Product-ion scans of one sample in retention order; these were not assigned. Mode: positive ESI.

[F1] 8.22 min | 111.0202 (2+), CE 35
MZ  norm. int.
42.0337  20
43.0177  10
55.0540  4
75.9351  7
79.4976  13
87.0037  3
88.0040  12
88.5029  100
93.9456  4
97.0092  4
97.5081  6
99.5120  3
100.0109  20
115.9637  7
116.9616  43
133.9742  3
134.9721  6
149.6165  3

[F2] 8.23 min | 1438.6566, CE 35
MZ  norm. int.
159.8119  16
159.8211  22
159.8302  29
159.8393  28
159.8486  28
159.8578  27
159.8670  25
159.8761  18
169.0966  21
248.1235  29
270.1443  25
288.1551  73
398.2024  18
416.2134  100
417.2165  18
1433.6343  15
1436.8322  23
1438.6780  33

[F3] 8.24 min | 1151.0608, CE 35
MZ  norm. int.
120.0803  30
136.0753  24
147.0759  14
178.2872  97
248.1234  23
288.1551  54
398.2025  14
416.2131  58
417.2164  13
702.3397  19
1143.5049  16
1144.9221  13
1147.1354  13
1147.8080  23
1148.2335  15
1148.7872  13
1149.5295  18
1151.0581  100

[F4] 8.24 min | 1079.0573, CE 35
MZ  norm. int.
120.0803  54
136.0752  48
178.2898  98
248.1232  31
270.1450  25
288.1550  92
416.2133  100
702.3411  24
1069.8270  44
1071.3588  26
1071.7972  27
1071.9982  32
1075.5817  24
1075.7329  24
1076.1952  26
1076.3083  35
1077.1735  26
1079.0518  50

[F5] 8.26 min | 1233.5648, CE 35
MZ  norm. int.
120.0803  30
136.0752  29
137.0210  23
147.0757  23
169.0964  25
178.2908  75
248.1235  26
288.1549  100
398.2021  27
416.2131  94
702.3403  25
1226.5663  23
1228.0623  29
1229.1125  28
1229.2501  24
1229.9896  47
1230.1973  24
1233.5564  62

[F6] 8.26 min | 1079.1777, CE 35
MZ  norm. int.
120.0803  59
136.0751  50
147.0760  31
248.1233  31
270.1441  33
288.1551  100
416.2131  96
556.2717  22
574.2816  27
702.3397  33
1071.5490  29
1072.1663  22
1074.2723  26
1074.4248  23
1074.5433  33
1075.6583  35
1075.7928  23
1076.8043  29

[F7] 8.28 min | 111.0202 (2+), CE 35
MZ  norm. int.
42.0337  22
43.0177  10
55.0540  4
75.9351  8
79.4976  13
88.0040  10
88.5029  100
93.0695  3
93.9456  4
97.0092  4
97.5081  7
99.5119  2
100.0108  18
102.9459  2
113.9633  2
115.9637  5
116.9616  47
134.9720  5

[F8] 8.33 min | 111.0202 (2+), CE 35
MZ  norm. int.
42.0336  30
43.0176  11
55.0540  5
58.9324  3
75.9350  11
88.0038  3
88.5028  100
93.9456  4
97.0092  9
97.5081  35
99.5119  3
100.0108  48
115.9637  6
116.9615  52
133.9741  4
134.9720  19
157.9879  5
178.2920  7

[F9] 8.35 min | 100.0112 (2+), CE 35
MZ  norm. int.
41.0384  23
42.0337  28
43.0177  97
44.0129  93
44.0211  24
44.0494  27
55.0176  67
55.0540  100
56.0493  58
57.0698  26
58.0285  83
58.0650  25
69.0332  25
72.0440  53
72.0805  34
82.0649  29
83.0124  35
178.2862  21

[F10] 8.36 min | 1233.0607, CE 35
MZ  norm. int.
120.0803  86
129.1017  36
130.0493  15
136.0752  61
141.1018  22
147.0759  28
169.0966  37
248.1235  39
270.1440  36
288.1549  76
398.2024  24
416.2130  100
417.2163  23
702.3404  22
1227.6534  14
1227.8295  14
1229.9868  30
1230.5713  14

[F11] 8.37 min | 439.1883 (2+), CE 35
MZ  norm. int.
127.0353  28
175.5842  6
188.5920  8
194.5919  5
273.6191  8
274.1206  3
308.1357  42
308.6371  14
314.1354  4
338.1610  3
342.1666  53
342.6680  21
344.1453  3
351.1719  100
351.6733  44
392.2079  6
460.2701  3
546.2302  6

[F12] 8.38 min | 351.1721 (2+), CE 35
MZ  norm. int.
69.0698  7
70.0399  61
127.0353  96
128.0386  7
148.0757  7
175.5842  18
188.5921  16
194.5920  13
203.0926  8
273.6193  11
308.1357  65
308.6371  34
314.1354  6
338.1610  7
342.1667  100
342.6681  61
351.1722  29
392.2080  11

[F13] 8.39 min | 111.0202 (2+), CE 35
MZ  norm. int.
42.0337  20
43.0177  7
55.0540  3
58.9324  2
75.9351  9
79.4976  12
88.0040  8
88.5029  100
91.0056  3
93.9456  3
97.0092  3
97.5081  7
100.0108  20
102.9459  2
115.9637  4
116.9616  46
134.9720  6

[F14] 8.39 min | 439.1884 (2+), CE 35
MZ  norm. int.
127.0351  29
128.0385  6
175.5840  3
188.5919  4
189.0933  4
195.0933  4
274.1205  7
308.1354  12
308.6367  37
309.1381  10
342.1663  12
342.6677  53
343.1691  15
351.1715  20
351.6730  100
352.1743  32
352.6758  5
547.2328  6

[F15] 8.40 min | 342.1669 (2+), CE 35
MZ  norm. int.
69.0696  8
70.0397  59
85.0281  90
127.0350  100
128.0383  6
141.0142  6
148.0753  7
175.5838  18
188.5917  14
194.5916  12
203.0923  8
273.6187  12
283.1900  7
308.1352  72
308.6366  32
314.1351  8
342.1662  82
392.2077  8

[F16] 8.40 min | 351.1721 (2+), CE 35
MZ  norm. int.
69.0697  5
70.0398  43
127.0352  54
128.0385  12
175.5840  7
176.0856  6
178.2876  14
188.5918  5
189.0934  6
195.0931  6
274.1203  6
308.1350  9
308.6367  60
309.1382  8
342.6678  100
343.1691  21
393.2111  6
547.2326  5

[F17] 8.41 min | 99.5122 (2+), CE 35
MZ  norm. int.
41.0385  14
42.0337  15
43.0177  55
44.0129  36
44.0494  12
55.0176  24
55.0540  39
56.0493  35
57.0446  9
58.0285  30
58.0649  10
72.0441  20
77.0414  12
82.0650  12
83.0125  11
83.0854  9
178.2816  20
178.2913  100

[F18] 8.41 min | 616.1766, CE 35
MZ  norm. int.
79.0437  27
89.0594  46
104.1066  29
129.0905  37
247.7912  27
499.1507  37
558.1648  100
576.1746  31

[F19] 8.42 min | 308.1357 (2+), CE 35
MZ  norm. int.
70.0397  58
127.0350  100
138.5295  13
149.5951  19
149.6050  34
149.6152  47
149.6251  30
149.6345  15
157.5372  37
184.0728  16
194.5921  14
202.8951  38
220.9060  37
225.9114  14
267.6465  41
273.6183  17
276.6518  43
308.1353  77

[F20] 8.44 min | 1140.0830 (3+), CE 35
MZ  norm. int.
120.0803  20
129.1017  14
136.0753  14
138.0544  26
178.2899  100
1140.0953  19
1145.9000  11
1157.2020  11
1166.5072  16
1196.3555  15
1199.7883  12
1201.9370  13
1210.0699  16
1219.9084  11
1258.5144  13
1304.7581  11
1323.0498  12
1349.0913  15

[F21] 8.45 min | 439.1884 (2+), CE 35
MZ  norm. int.
127.0350  27
175.5838  5
188.5918  8
194.5916  5
273.6186  8
308.1354  39
308.6367  15
314.1354  3
338.1604  3
342.1662  51
342.6677  18
344.1448  3
351.1715  100
351.6729  42
392.2078  5
439.1931  5
460.2700  3
546.2300  6

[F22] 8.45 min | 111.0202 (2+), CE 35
MZ  norm. int.
42.0337  24
43.0177  7
55.0540  2
58.9323  3
75.9351  10
79.4975  3
88.0039  5
88.5029  100
93.9456  3
97.0092  6
97.5081  18
100.0108  26
102.9459  2
115.9637  4
116.9615  52
133.9743  2
134.9721  10
157.9881  2

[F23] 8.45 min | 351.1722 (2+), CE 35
MZ  norm. int.
69.0696  7
70.0397  58
127.0350  82
128.0383  6
148.0753  6
175.5838  11
178.2892  38
188.5916  15
194.5916  11
203.0923  7
273.6189  9
308.1355  60
308.6370  21
338.1603  6
342.1664  100
342.6678  57
351.1752  49
392.2074  12

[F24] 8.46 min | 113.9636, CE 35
MZ  norm. int.
40.9871  7
41.0384  4
42.0337  16
43.0177  5
44.0129  3
44.0493  5
58.9976  8
62.0235  11
68.0492  3
71.0288  100
79.0539  2
80.0341  21
82.0135  9
91.0008  2
100.0241  5

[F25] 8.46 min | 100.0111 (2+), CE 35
MZ  norm. int.
41.0385  19
42.0337  22
43.0177  100
44.0129  44
44.0210  20
50.7255  20
55.0176  29
55.0540  59
56.0493  43
58.0285  47
68.9943  16
69.0332  22
72.0441  33
72.0806  16
82.0649  24
83.0125  25
178.2836  33
178.2936  25

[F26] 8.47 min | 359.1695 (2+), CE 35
MZ  norm. int.
70.0397  100
127.0350  41
136.0751  15
164.0428  11
179.0664  38
207.0612  21
263.6055  16
276.0935  19
297.6375  22
307.1281  11
316.1325  43
316.6341  27
338.1602  42
341.1587  18
350.1636  91
350.6651  43
359.1688  42
406.2233  19

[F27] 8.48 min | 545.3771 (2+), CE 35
MZ  norm. int.
86.0960  8
87.0437  16
89.0593  100
101.0593  13
103.0749  24
104.1066  55
105.1099  12
133.0854  69
146.9813  11
147.1011  25
177.1120  10
178.2847  31
178.2946  12
191.1274  21
235.1534  7
340.2921  7
485.2625  7
486.2667  60

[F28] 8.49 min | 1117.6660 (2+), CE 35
MZ  norm. int.
120.0803  84
126.0544  36
129.1017  67
136.0752  65
138.0546  100
178.2861  53
204.0856  47
274.0916  38
366.1383  47
1069.6676  53
1090.8975  50
1095.2351  44
1110.6128  40
1149.5873  38
1190.4775  43
1224.9756  49
1375.1254  40
1384.7095  35

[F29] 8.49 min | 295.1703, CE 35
MZ  norm. int.
55.0540  14
67.0540  19
69.0698  15
81.0696  13
83.0490  13
93.0369  12
95.0852  25
97.0644  18
107.0851  21
109.0644  29
109.1012  16
111.0439  16
119.0857  14
121.1008  23
123.0801  36
150.0988  18
185.7849  13
295.1693  100

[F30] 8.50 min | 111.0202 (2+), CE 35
MZ  norm. int.
42.0337  17
43.0177  5
75.9351  8
79.4976  8
88.0040  5
88.5029  100
93.9456  3
97.0092  3
97.5081  7
100.0108  20
115.9637  3
116.9616  42
134.9720  5

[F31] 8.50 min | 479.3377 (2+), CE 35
MZ  norm. int.
87.0437  16
89.0594  100
90.0627  4
101.0594  16
103.0749  34
131.0698  6
133.0855  55
147.1011  28
177.1117  10
178.2821  7
178.2919  17
191.1274  13
205.1429  10
235.1535  6
249.1690  8
293.1952  5
299.1388  5
479.3318  14

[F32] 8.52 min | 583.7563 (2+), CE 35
MZ  norm. int.
253.1331  3
269.1281  3
271.1073  2
279.1123  2
297.1230  100
298.1264  19
299.1385  8
565.2433  3
585.2596  4

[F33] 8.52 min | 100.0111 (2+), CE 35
MZ  norm. int.
41.0384  16
43.0177  71
44.0129  46
44.0211  20
44.0494  16
50.7249  20
55.0176  33
55.0540  71
56.0493  51
57.0697  14
58.0285  57
72.0441  38
72.0805  30
81.3795  14
82.0647  17
83.0125  15
83.0853  19
178.2880  100

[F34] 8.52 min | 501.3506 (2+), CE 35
MZ  norm. int.
87.0437  13
87.0620  5
89.0594  100
101.0593  12
103.0750  23
133.0854  63
147.1011  22
149.5909  5
149.5997  10
149.6097  18
149.6201  15
149.6299  9
177.1117  15
191.1272  14
205.1430  5
235.1532  6
242.1614  5
249.1693  6

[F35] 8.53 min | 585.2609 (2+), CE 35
MZ  norm. int.
111.8175  2
124.4713  2
146.6222  2
148.0980  2
151.2511  2
157.8268  2
173.2360  2
178.2858  5
218.0374  2
261.7557  3
297.1234  16
298.1268  27
299.1295  13
365.9154  2
475.7087  3
583.2583  4
585.2605  100
589.3995  3

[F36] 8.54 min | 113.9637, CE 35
MZ  norm. int.
40.9871  6
41.0384  4
42.0337  14
43.0177  3
44.0129  2
44.0493  5
58.9976  7
62.0235  10
68.0492  3
71.0288  100
80.0341  15
82.0135  9
100.0241  3

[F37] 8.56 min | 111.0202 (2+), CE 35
MZ  norm. int.
42.0337  25
43.0177  6
55.0540  2
58.9324  3
75.9351  11
79.4974  3
88.5029  100
93.9456  4
97.0092  5
97.5081  31
100.0108  53
115.9637  4
116.9615  49
133.9741  2
134.9720  20
157.9880  6

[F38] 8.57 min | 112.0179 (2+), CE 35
MZ  norm. int.
42.0337  19
58.9324  3
75.9351  10
79.4975  4
88.5029  100
89.0045  4
93.9456  3
97.5081  12
100.0108  24
116.9616  47
134.9720  8

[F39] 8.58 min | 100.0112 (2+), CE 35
MZ  norm. int.
41.0385  22
43.0177  89
44.0129  62
44.0210  19
44.0493  23
50.7258  25
55.0176  37
55.0539  100
56.0492  70
58.0285  67
58.0649  26
72.0441  46
72.0805  25
82.0648  20
83.0124  18
83.0852  32
178.2823  24
178.2916  47

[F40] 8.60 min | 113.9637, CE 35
MZ  norm. int.
40.9871  8
41.0384  3
42.0337  15
43.0177  4
44.0129  4
44.0493  5
58.9975  6
62.0235  11
68.0492  3
69.0696  2
71.0288  100
80.0341  18
82.0135  9
100.0239  4

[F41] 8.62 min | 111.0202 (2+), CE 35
MZ  norm. int.
42.0337  29
43.0177  6
55.0540  3
58.9324  4
75.9351  11
79.4975  3
88.5029  100
93.9456  4
97.0092  7
97.5081  38
99.5119  2
100.0108  58
108.5172  3
115.9637  5
116.9616  55
133.9743  2
134.9721  24
157.9880  8

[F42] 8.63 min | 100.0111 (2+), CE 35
MZ  norm. int.
41.0384  20
42.0337  32
43.0177  100
44.0129  80
44.0494  35
55.0176  40
55.0540  96
56.0493  80
58.0285  74
58.0649  24
68.9944  26
72.0441  58
72.0805  33
77.0416  31
82.0648  41
83.0125  30
83.0854  20
178.2910  22

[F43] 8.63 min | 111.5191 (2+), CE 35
MZ  norm. int.
42.0337  19
43.0177  3
58.9324  3
75.9351  9
79.4975  3
88.0039  3
88.5029  100
89.0045  3
93.9456  3
97.0092  2
97.5081  12
100.0108  26
115.9637  3
116.9615  50
134.9720  8

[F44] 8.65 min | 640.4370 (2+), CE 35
MZ  norm. int.
89.0593  100
101.0593  19
103.0749  20
133.0854  85
147.1010  30
177.1115  25
178.2910  20
178.3670  6
191.1273  21
260.1486  8
277.1128  8
289.4592  7
322.5664  8
414.0457  7
471.4932  7
663.1379  8
799.8239  8
1223.8590  9

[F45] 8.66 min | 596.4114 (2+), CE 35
MZ  norm. int.
87.0437  17
89.0593  97
101.0594  19
103.0749  24
104.1065  35
129.0902  7
133.0854  100
147.1010  36
177.1116  34
178.2904  50
191.1275  25
235.1538  15
264.1736  7
293.1967  8
297.1916  6
550.2816  9
606.7005  7
926.6154  7

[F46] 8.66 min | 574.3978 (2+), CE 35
MZ  norm. int.
87.0437  12
89.0593  100
101.0593  11
101.0957  8
103.0749  20
117.0907  6
131.1061  6
133.0854  64
145.1218  27
147.1010  29
177.1118  19
178.2852  6
189.1479  15
191.1271  22
205.1430  6
235.1533  8
557.3876  15
558.3901  9

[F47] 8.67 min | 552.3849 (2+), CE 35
MZ  norm. int.
87.0437  18
89.0594  100
101.0593  16
103.0749  26
104.1066  11
129.0904  6
133.0854  56
147.1011  30
149.5986  9
149.6085  14
149.6189  15
149.6286  8
177.1116  12
184.0728  11
191.1273  15
205.1429  7
543.8708  6
544.3723  7

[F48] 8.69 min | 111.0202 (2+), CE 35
MZ  norm. int.
42.0337  19
43.0177  4
58.9324  2
75.9351  8
79.4975  4
88.0040  4
88.5029  100
93.9456  3
97.0092  2
97.5081  11
100.0108  25
115.9638  4
116.9616  46
134.9721  7

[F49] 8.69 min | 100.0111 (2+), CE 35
MZ  norm. int.
42.0337  24
43.0177  98
44.0129  97
44.0493  17
55.0176  46
55.0540  100
56.0493  57
58.0285  58
58.0649  36
72.0441  29
72.0806  30
77.0416  20
82.0285  15
82.0648  22
83.0126  23
83.0853  27
154.2041  15
178.2872  30

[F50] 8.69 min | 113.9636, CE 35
MZ  norm. int.
40.9871  8
41.0384  4
42.0337  12
43.0177  3
44.0129  2
44.0493  5
55.0540  2
58.9976  6
62.0235  10
68.0492  4
71.0288  100
80.0341  16
82.0135  9
100.0240  3

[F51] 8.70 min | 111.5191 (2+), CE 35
MZ  norm. int.
42.0337  20
43.0176  4
58.9324  3
75.9351  11
79.4975  3
88.5028  100
89.0045  4
93.9456  4
97.0092  2
97.5081  15
100.0108  26
111.5188  3
115.9636  3
116.9615  53
134.9720  9
157.9881  2

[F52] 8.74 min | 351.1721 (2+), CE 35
MZ  norm. int.
69.0698  6
70.0399  55
127.0353  83
128.0386  6
148.0756  6
175.5842  14
188.5920  15
194.5919  12
203.0925  6
273.6190  12
308.1356  61
308.6370  31
314.1354  6
338.1606  7
342.1665  100
342.6679  58
351.1723  28
392.2077  10

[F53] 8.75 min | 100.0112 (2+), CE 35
MZ  norm. int.
42.0337  25
43.0177  89
44.0129  54
44.0494  21
50.7247  26
50.7260  27
55.0176  36
55.0540  100
56.0493  54
58.0285  50
58.0649  27
72.0441  41
72.0805  39
82.0649  26
83.0125  19
83.0853  23
178.2841  88
178.2942  49

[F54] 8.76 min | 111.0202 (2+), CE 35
MZ  norm. int.
42.0337  31
43.0177  6
55.0540  2
58.9324  3
75.9351  12
79.4975  4
88.5029  100
91.0054  3
93.9457  5
97.0093  5
97.5082  42
99.5119  2
100.0109  65
115.9638  4
116.9616  58
133.9742  2
134.9721  30
157.9881  11

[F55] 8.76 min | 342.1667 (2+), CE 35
MZ  norm. int.
69.0695  8
70.0396  61
127.0349  100
128.0382  6
141.0142  8
148.0752  7
175.5838  17
188.5916  15
194.5915  13
203.0923  8
273.6187  12
308.1356  73
308.6370  33
314.1355  6
338.1606  7
342.1665  92
344.1452  6
392.2078  9

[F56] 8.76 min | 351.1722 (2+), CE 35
MZ  norm. int.
69.0696  5
70.0396  40
127.0350  56
128.0383  13
175.5839  6
176.0855  6
188.5916  5
189.0931  7
195.0932  7
274.1203  8
308.1355  8
308.6368  53
309.1383  10
314.6367  5
342.6677  100
343.1691  20
393.2106  5
547.2333  5

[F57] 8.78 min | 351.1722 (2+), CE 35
MZ  norm. int.
70.0397  32
71.0431  4
127.0350  39
128.0384  20
176.0856  5
189.0934  4
189.5946  3
195.0931  4
274.6219  5
308.6364  12
309.1382  41
309.6389  6
315.1375  4
343.1691  100
343.6708  13
344.1713  3
393.2107  4
548.2373  3

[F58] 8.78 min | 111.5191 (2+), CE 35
MZ  norm. int.
42.0337  21
43.0177  3
58.9324  3
75.9351  11
79.4975  3
88.0040  2
88.5028  100
89.0045  3
93.9456  3
97.0092  2
97.5081  17
100.0108  29
102.9459  2
111.5188  3
115.9637  3
116.9615  53
134.9720  10
157.9880  3

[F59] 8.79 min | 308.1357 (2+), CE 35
MZ  norm. int.
70.0396  56
119.0726  5
127.0349  100
128.0383  5
141.0142  6
148.0753  7
175.5838  18
188.5916  18
194.5915  11
203.0922  9
215.0921  6
273.6187  16
274.1201  6
276.6517  5
308.1353  90
338.1603  9
392.2073  11
546.2295  5

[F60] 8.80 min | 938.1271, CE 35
MZ  norm. int.
83.0599  38
84.0441  58
84.0805  83
86.0962  81
108.0294  41
110.0708  77
120.0803  97
129.1020  100
136.0754  58
138.0047  35
138.0549  40
159.0913  40
188.9664  37
214.8117  37
436.3501  38
447.7274  35
849.9743  45
891.1870  47

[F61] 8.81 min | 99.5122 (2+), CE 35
MZ  norm. int.
42.0337  20
43.0177  100
44.0129  50
44.0493  17
50.7253  18
55.0177  22
55.0540  64
56.0493  42
58.0285  56
58.0649  22
68.9945  13
69.0332  14
72.0442  28
72.0805  21
82.0286  15
82.0649  25
178.2840  26
178.2932  15

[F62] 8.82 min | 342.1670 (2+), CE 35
MZ  norm. int.
69.0696  10
70.0397  55
127.0350  100
128.0385  6
136.0754  7
141.0141  7
175.5838  20
178.2850  7
188.5917  12
190.1225  6
194.5918  12
203.0921  6
273.6188  10
274.1215  5
308.1354  65
308.6368  29
342.1661  87
402.1927  6

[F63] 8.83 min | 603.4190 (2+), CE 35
MZ  norm. int.
87.0436  18
89.0593  100
101.0592  16
103.0749  29
133.0854  94
147.1011  38
149.5834  10
149.5922  15
149.6017  26
149.6119  41
149.6222  36
149.6319  20
149.6404  14
177.1114  20
178.2895  12
191.1272  22
205.1432  10
235.1537  10

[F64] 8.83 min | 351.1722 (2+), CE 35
MZ  norm. int.
69.0694  5
70.0395  55
127.0348  81
128.0381  7
175.5836  15
188.5915  15
194.5914  11
203.0921  7
273.6186  11
308.1352  68
308.6367  32
314.1349  7
338.1605  7
342.1662  100
342.6677  58
344.1446  5
351.1726  33
392.2079  9

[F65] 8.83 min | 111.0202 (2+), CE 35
MZ  norm. int.
42.0337  21
43.0177  3
58.9324  2
75.9351  10
79.4974  2
88.0039  2
88.5028  100
93.9456  2
97.0092  3
97.5081  16
100.0108  31
115.9637  3
116.9615  51
134.9720  9
157.9880  2
178.2851  2

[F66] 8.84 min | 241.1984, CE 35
MZ  norm. int.
43.0177  5
55.0540  3
59.0309  3
67.0540  2
69.0696  2
75.0258  100
81.0696  3
93.0363  72
95.0851  3
115.0569  3
116.0522  9
241.1977  4

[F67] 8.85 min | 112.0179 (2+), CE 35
MZ  norm. int.
42.0337  21
58.9324  3
75.9351  11
79.4975  3
85.9432  2
88.5029  100
89.0045  4
93.9456  3
97.5081  19
100.0108  32
116.9615  56
134.9720  12
157.9881  3

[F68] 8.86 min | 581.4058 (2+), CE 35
MZ  norm. int.
87.0437  8
89.0593  86
101.0593  15
103.0749  28
104.1066  10
129.0909  7
133.0854  100
147.1010  35
177.1119  22
178.2863  37
191.1272  27
205.1422  8
235.1537  8
242.1613  7
249.6705  7
250.6754  7
479.2678  8
521.3066  8

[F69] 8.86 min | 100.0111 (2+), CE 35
MZ  norm. int.
41.0384  11
42.0337  12
43.0177  100
44.0129  45
44.0494  17
55.0176  26
55.0540  74
56.0492  33
58.0284  34
58.0649  18
72.0440  39
72.0805  27
82.0287  12
82.0648  20
83.0124  17
83.0852  17
178.2910  23
192.6109  11

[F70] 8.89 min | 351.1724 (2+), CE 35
MZ  norm. int.
69.0696  9
70.0397  53
123.0800  5
127.0350  76
148.0752  5
175.5838  16
188.5917  9
194.5915  13
273.6186  9
308.1352  62
308.6367  23
314.1347  8
338.1601  6
342.1661  100
342.6676  59
351.1748  50
392.2068  9
546.2302  6

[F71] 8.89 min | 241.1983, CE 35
MZ  norm. int.
43.0177  3
55.0540  3
59.0309  2
62.9894  2
69.0696  2
75.0258  100
77.0414  2
93.0363  76
95.0851  2
115.0569  4
116.0522  8
241.1975  3

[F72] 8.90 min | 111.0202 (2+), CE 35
MZ  norm. int.
42.0337  30
43.0177  4
58.9323  3
75.9351  13
79.4974  3
85.9432  2
88.5028  100
91.0054  2
93.9456  4
97.0092  5
97.5081  43
100.0108  72
108.5171  3
115.9636  4
116.9615  63
133.9742  2
134.9720  31
157.9879  11

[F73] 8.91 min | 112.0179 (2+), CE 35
MZ  norm. int.
42.0337  21
58.9324  4
75.9351  13
79.4975  3
88.5029  100
89.0045  5
93.9456  4
97.5081  18
100.0108  36
102.9459  2
116.9616  58
134.9720  12
157.9880  4

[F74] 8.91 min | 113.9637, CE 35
MZ  norm. int.
40.9871  7
41.0384  4
42.0337  14
43.0176  3
44.0129  3
44.0493  5
58.9976  7
62.0235  11
68.0492  3
71.0288  100
80.0340  17
82.0135  10
94.0447  2
100.0239  4

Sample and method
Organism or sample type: Homo sapiens
MS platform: Thermo Orbitrap Fusion Lumos Tribrid
Time: day 28 after CAR T infusion
Method: reversed-phase positive
Material: bone marrow serum
Treatment: CD19 CAR T cell therapy
Clinical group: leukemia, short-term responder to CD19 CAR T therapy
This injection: sample source: Bone marrow serum
Title: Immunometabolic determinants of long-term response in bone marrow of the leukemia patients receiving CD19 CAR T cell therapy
